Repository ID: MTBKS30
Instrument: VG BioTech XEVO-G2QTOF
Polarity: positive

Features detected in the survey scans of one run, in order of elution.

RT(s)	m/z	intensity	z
111	251.141	3.9e2	-
111	190.050	1.1e3	-
111	620.221	7.6e2	-
112	178.049	8.5e2	-
112	267.137	6.9e2	-
112	206.104	5.0e2	-
112	247.107	4.9e2	-
112	233.101	9.1e2	-
112	415.205	5.8e2	-
112	133.105	4.2e2	-
112	233.100	8.1e2	-
112	181.049	7.1e2	-
113	202.951	4.1e2	-
113	415.210	5.9e2	-
113	264.130	4.7e2	-
113	86.096	8.8e2	-
113	206.103	8.4e2	-
113	172.144	5.2e2	-
113	186.078	7.0e2	-
113	415.205	4.8e2	-
113	125.566	9.4e2	-
114	202.181	4.7e2	-
114	552.173	4.8e2	-
114	258.128	5.0e2	2
114	145.049	4.7e2	-
114	202.950	5.6e2	-
114	649.224	5.0e2	-
115	212.096	4.6e2	-
115	152.053	5.8e2	-
115	267.134	6.6e2	-
115	197.083	6.3e2	1
115	249.620	4.0e2	-
115	202.179	6.8e2	-
115	233.103	5.8e2	-
115	129.018	4.5e2	-
115	240.608	4.0e2	-
115	258.132	3.9e2	-
115	171.065	4.8e2	-
116	266.143	6.2e2	-
116	342.136	5.1e2	-
116	305.171	8.9e2	-
116	211.601	7.6e2	-
116	152.057	7.2e2	1
116	181.049	7.6e2	-
116	445.160	7.5e2	-
116	251.135	5.2e2	-
116	233.102	5.1e2	-
116	264.131	8.0e2	2
116	427.155	6.4e2	-
116	202.183	4.6e2	-
116	279.136	4.4e2	-
116	445.168	7.3e2	-
116	145.049	5.5e2	-
116	267.134	5.9e2	-
116	251.138	4.9e2	-
116	186.076	1.2e3	-
116	202.952	4.7e2	-
117	265.638	7.8e2	-
117	279.133	6.7e2	-
117	342.142	6.2e2	-
117	637.231	5.4e2	-
117	256.624	5.3e2	-
117	265.118	4.7e2	1
117	158.003	4.2e2	-
117	264.133	1.2e3	-
117	427.148	4.3e2	-
117	445.156	8.1e2	-
118	264.125	6.5e2	-
118	280.143	4.3e2	-
118	426.167	4.0e2	-
118	279.134	6.8e2	-
118	188.093	4.8e2	-
118	201.122	4.5e2	-
118	346.114	4.3e2	-
118	146.166	5.4e2	-
119	621.214	6.5e2	-
119	350.173	3.8e2	-
119	202.952	4.5e2	-
119	265.158	4.2e2	-
119	188.090	4.7e2	-
119	203.603	3.9e2	-
119	201.125	4.8e2	-
119	250.128	8.9e2	-
120	281.149	7.4e2	-
120	178.050	4.0e2	-
120	422.195	8.2e2	-
120	241.154	4.8e2	-
120	164.045	4.2e2	-
120	485.210	8.1e2	-
120	128.949	5.8e2	-
120	201.122	4.8e2	-
120	633.230	3.9e2	-
120	620.209	7.7e2	1
120	605.231	5.8e2	-
120	146.165	8.9e2	-
120	309.199	7.1e2	-
121	323.164	6.2e2	-
121	605.243	4.6e2	-
121	279.135	4.4e2	-
121	211.060	1.1e3	-
